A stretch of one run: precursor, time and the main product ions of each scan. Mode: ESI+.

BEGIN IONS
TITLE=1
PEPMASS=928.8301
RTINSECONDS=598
102.1285 24
599.5006 1
601.5133 1
623.4981 1
817.5236 1
911.7394 1
928.8255 100
END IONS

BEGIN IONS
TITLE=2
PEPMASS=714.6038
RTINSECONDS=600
243.2144 4
367.3384 20
369.3486 100
385.3474 16
714.6052 60
END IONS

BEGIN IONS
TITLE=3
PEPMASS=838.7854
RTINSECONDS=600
88.1134 40
523.4692 2
551.5031 9
579.5297 2
838.7771 100
END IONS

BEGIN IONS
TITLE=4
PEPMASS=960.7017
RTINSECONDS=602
875.7074 100
900.7259 4
902.7260 14
END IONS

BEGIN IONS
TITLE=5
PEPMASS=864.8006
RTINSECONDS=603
88.1129 53
549.4858 2
551.5023 3
577.5175 18
605.5490 2
864.7943 100
END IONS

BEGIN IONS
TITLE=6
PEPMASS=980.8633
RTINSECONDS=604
88.1126 1
100.1111 1
102.1282 18
291.2294 1
655.5058 1
794.7298 1
927.7805 1
963.7325 10
980.8577 100
END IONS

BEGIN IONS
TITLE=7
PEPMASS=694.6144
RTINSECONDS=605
579.5333 100
677.5798 7
694.6129 24
END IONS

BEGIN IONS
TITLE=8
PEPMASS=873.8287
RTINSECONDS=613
261.2220 14
313.2745 9
573.4871 46
574.4902 66
575.5013 65
576.5045 87
577.5175 58
578.5208 78
599.5018 67
600.5054 97
601.5203 13
602.5203 28
838.7361 22
856.7447 100
END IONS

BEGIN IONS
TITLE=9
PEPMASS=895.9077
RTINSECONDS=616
88.1135 100
89.1168 30
116.1444 13
578.5156 5
580.5304 4
827.7074 16
830.6617 5
860.7096 7
END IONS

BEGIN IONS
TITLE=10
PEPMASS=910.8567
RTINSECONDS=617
563.5025 52
565.5182 37
577.5194 20
589.5196 85
591.5338 55
611.5027 29
613.5196 15
623.5025 32
625.5164 18
630.6157 19
637.5171 26
828.7122 74
892.8461 100
893.7566 56
END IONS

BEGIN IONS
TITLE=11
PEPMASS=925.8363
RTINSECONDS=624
577.5187 39
578.5228 62
603.5355 57
604.5386 100
605.5507 13
606.5540 26
623.5036 16
624.5070 34
625.5196 18
626.5227 37
627.5353 12
628.5381 26
652.5381 20
908.7775 63
END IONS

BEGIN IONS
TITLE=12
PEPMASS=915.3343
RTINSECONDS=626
609.8631 4
610.8721 27
611.8782 36
612.8845 22
613.8911 9
614.8902 1
896.8730 2
915.3331 100
END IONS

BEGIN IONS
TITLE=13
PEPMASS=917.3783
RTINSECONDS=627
611.8785 11
612.8853 100
613.8918 63
614.8961 8
END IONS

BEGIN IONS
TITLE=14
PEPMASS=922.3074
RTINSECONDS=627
577.5116 1
612.8785 1
613.9007 1
615.8926 1
616.8864 1
633.8618 1
634.8592 1
922.3001 100
END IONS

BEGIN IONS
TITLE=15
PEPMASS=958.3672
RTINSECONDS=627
59.0643 3
88.1141 6
102.1288 6
626.5197 9
627.5173 2
922.3109 8
940.7888 9
941.7783 5
955.7245 5
958.3793 100
END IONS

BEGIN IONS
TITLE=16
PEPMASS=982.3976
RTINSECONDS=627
88.1126 17
100.1152 4
429.1089 3
577.5358 2
601.5038 4
845.5342 3
880.7320 7
982.3890 100
END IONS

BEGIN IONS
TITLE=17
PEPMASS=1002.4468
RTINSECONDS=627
102.1293 23
629.5460 4
653.5355 4
653.5681 2
656.5746 4
700.5518 2
703.5604 2
917.7453 2
917.8199 3
967.6481 2
985.7781 2
985.8314 12
999.6882 2
1002.4366 100
END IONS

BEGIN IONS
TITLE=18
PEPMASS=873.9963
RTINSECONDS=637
369.3477 19
574.4778 18
574.5991 19
575.4835 26
575.5098 18
576.5020 100
577.5180 21
578.5292 30
599.5014 40
600.5013 88
601.5080 16
602.5223 28
856.7152 18
856.7469 46
END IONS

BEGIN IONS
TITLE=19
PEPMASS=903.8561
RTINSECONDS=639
576.5065 3
577.5168 5
578.5204 9
580.5375 5
601.5186 40
602.5216 72
603.5336 60
604.5364 100
605.5496 34
606.5523 62
629.5497 7
630.5530 15
868.7810 4
886.7931 22
END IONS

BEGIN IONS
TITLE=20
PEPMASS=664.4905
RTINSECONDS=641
161.1323 3
287.2744 3
369.3514 100
496.2648 3
608.3779 3
629.5456 6
END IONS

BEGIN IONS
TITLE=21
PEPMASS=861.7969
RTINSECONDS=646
561.5212 5
562.5259 11
563.5405 9
564.5417 18
576.5174 2
577.5170 24
579.5322 29
587.5392 5
588.5402 13
590.5560 3
602.5202 3
605.5447 31
844.7827 9
861.7924 100
END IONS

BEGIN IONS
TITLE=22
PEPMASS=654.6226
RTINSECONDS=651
175.1464 4
215.1759 3
367.3336 31
369.3509 100
654.6160 35
END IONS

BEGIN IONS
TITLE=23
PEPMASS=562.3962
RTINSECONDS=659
84.0840 1
88.1149 25
102.1303 5
359.1712 1
461.2425 2
475.2498 3
475.2766 3
562.3974 100
END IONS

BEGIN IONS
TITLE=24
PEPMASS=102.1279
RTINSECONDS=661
57.0742 2
58.0681 15
60.0480 61
60.0847 34
72.0842 2
74.0988 10
102.1295 100
END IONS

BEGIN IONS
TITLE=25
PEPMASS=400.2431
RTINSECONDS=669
88.1130 100
102.1289 5
271.1580 5
313.1877 4
383.2818 6
END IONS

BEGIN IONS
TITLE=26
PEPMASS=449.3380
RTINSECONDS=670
59.0634 39
88.1116 2
102.1282 6
350.3410 3
367.1561 1
449.3388 100
END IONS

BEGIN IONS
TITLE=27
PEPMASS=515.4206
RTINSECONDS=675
55.0193 1
88.1128 27
89.0076 3
89.1173 4
102.1293 10
115.0224 2
143.0158 14
329.2146 21
414.2709 4
437.2128 2
455.1710 3
455.2073 3
455.2277 6
515.4174 100
END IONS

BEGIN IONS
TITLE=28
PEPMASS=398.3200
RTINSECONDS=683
88.1134 100
102.1287 83
143.1164 10
173.0403 13
269.0271 11
297.1941 11
297.2291 40
311.1709 29
311.2009 14
311.2156 16
337.9789 11
357.1428 22
381.3383 10
381.3656 16
END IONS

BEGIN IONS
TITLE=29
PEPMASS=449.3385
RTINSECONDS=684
59.0627 48
102.1284 5
449.3411 100
END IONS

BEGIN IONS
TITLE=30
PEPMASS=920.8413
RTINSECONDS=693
367.3340 3
369.3520 9
623.5750 90
647.5756 17
920.8390 100
END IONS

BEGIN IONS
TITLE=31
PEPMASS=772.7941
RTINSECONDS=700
279.2320 3
298.2739 3
475.5236 33
492.5491 5
571.6161 3
643.6385 3
755.7624 67
772.7883 100
END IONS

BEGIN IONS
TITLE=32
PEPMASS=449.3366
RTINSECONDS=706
59.0630 43
88.1137 1
102.1283 4
449.3409 100
END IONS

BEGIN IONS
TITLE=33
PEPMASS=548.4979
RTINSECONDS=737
88.1136 3
102.1285 5
107.0499 15
149.0599 35
163.1115 5
167.0697 19
205.1203 3
419.3523 85
475.4135 97
489.2515 4
531.4749 16
548.5027 100
END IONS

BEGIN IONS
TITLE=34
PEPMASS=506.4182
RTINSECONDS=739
88.1131 16
102.1283 4
116.1435 100
506.4180 39
END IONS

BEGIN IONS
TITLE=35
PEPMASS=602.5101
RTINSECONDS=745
88.1133 43
525.2197 2
555.2646 2
584.8278 2
602.5169 100
END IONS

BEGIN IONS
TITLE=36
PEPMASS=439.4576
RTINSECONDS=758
88.1132 100
89.1172 3
102.1289 10
352.2003 6
352.2245 5
352.3574 14
398.2952 5
439.4609 84
END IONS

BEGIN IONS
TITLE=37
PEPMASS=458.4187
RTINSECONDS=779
88.1133 100
398.2940 14
441.3245 3
458.4193 73
END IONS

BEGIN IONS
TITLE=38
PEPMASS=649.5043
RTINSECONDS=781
88.1130 13
562.4009 100
649.5012 42
END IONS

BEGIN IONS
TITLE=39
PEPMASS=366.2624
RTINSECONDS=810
88.1132 77
201.0469 10
279.0939 100
331.2525 5
366.2654 26
END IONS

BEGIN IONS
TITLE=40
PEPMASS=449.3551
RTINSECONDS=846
59.0632 100
102.1282 4
END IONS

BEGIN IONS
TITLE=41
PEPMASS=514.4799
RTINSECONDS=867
88.1131 83
102.1306 3
116.1447 3
413.2663 52
514.4828 100
END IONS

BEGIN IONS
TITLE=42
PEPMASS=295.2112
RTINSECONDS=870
84.0822 10
102.1278 8
127.0860 10
161.0959 9
162.0994 8
194.1248 9
212.1414 10
234.9130 8
235.0566 13
235.1723 8
236.1397 10
253.1671 10
278.1855 11
295.2106 100
END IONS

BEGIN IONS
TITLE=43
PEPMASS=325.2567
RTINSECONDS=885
84.0825 5
88.1133 100
127.0856 3
196.1422 4
208.1675 6
223.1068 7
238.1555 16
242.1847 14
264.9875 10
283.1757 5
308.2604 6
END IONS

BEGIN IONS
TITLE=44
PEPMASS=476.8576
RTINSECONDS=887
105.0297 15
128.9520 41
263.0219 58
331.9142 27
398.8482 68
414.8165 23
416.8542 23
416.9133 100
432.9705 47
440.8787 24
440.9001 16
458.8051 24
458.8822 73
459.2859 65
END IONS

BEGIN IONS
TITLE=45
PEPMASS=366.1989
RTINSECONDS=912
88.1133 73
201.0464 10
279.0934 100
331.2539 4
366.2000 32
END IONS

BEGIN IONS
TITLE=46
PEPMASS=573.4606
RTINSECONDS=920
59.0631 18
88.1115 2
355.2912 1
356.2902 2
384.3215 2
412.3478 1
513.1868 1
538.4838 1
556.3333 1
573.4648 100
END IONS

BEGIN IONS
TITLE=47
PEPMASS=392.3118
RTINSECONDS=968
71.0873 3
149.0232 100
150.0265 50
167.0336 13
168.0371 7
279.1593 4
280.1626 8
END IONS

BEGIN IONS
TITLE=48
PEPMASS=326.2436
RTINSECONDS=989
88.1132 100
89.1161 8
102.1297 4
107.9680 4
223.9828 5
224.9787 4
239.1460 7
239.1588 4
265.9575 5
265.9903 8
266.9838 4
308.2509 7
309.2300 17
326.2466 79
END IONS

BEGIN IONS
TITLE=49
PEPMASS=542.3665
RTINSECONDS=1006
196.9732 4
222.9903 5
225.0072 26
235.0275 8
237.0388 3
241.0005 3
253.0371 9
477.2856 9
495.2962 8
507.3362 75
524.3669 3
525.3458 16
525.4014 4
542.3728 100
END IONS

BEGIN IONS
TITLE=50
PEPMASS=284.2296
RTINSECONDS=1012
88.1132 100
102.1276 3
114.9607 4
179.9937 4
183.0775 3
183.1148 4
197.1302 8
199.1796 12
201.1593 5
225.1221 3
239.1472 4
249.1853 5
267.1373 5
284.2324 65
END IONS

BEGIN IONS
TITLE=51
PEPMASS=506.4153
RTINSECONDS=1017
88.1133 21
102.1293 6
116.1438 100
506.4223 47
END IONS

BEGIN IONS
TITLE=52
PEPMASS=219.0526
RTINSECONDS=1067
54.9886 6
98.9760 100
158.9965 17
159.0324 37
203.1417 4
219.0527 6
END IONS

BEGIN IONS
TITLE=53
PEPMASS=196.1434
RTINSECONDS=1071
73.0301 6
88.1139 19
89.1158 27
112.0517 37
113.9528 10
119.0824 7
137.1101 13
151.0895 8
154.0966 60
154.1377 10
154.9786 14
179.0921 16
179.1078 8
196.1431 100
END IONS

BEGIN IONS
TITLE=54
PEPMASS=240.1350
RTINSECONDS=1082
84.0828 4
85.0408 28
88.1127 3
127.0867 55
139.0856 3
158.0124 2
164.0807 3
180.9769 4
195.1253 3
198.0888 7
198.1247 4
198.1602 2
223.1150 4
240.1348 100
END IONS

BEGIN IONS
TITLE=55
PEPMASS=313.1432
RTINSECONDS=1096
88.1138 3
91.0555 71
149.0234 100
205.0860 30
239.0697 5
313.1458 53
END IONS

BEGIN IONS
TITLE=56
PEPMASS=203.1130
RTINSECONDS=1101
82.9987 100
101.0089 76
101.9510 9
102.0934 8
102.9676 10
125.0239 11
143.0199 25
143.0344 7
143.0558 92
161.0957 7
168.1039 8
173.1065 13
185.0842 10
203.1111 45
END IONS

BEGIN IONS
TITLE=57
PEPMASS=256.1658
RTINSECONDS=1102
84.0814 8
85.0408 11
89.0605 5
105.0343 22
127.0493 6
127.0869 31
133.0865 6
154.9789 7
155.0818 6
163.0751 61
197.0932 10
214.1542 19
239.1405 100
256.1682 60
END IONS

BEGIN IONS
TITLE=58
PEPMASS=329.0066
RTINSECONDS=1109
80.9767 5
88.1140 10
98.9844 100
102.1288 10
155.0760 4
174.9908 37
176.9923 17
250.9988 24
252.9971 42
270.1446 6
285.0966 3
312.1602 6
312.1894 4
329.0058 100
END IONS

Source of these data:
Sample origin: Homo sapiens
Method: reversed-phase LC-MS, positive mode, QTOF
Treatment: peak exercise
Clinical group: healthy control
Material: plasma
Data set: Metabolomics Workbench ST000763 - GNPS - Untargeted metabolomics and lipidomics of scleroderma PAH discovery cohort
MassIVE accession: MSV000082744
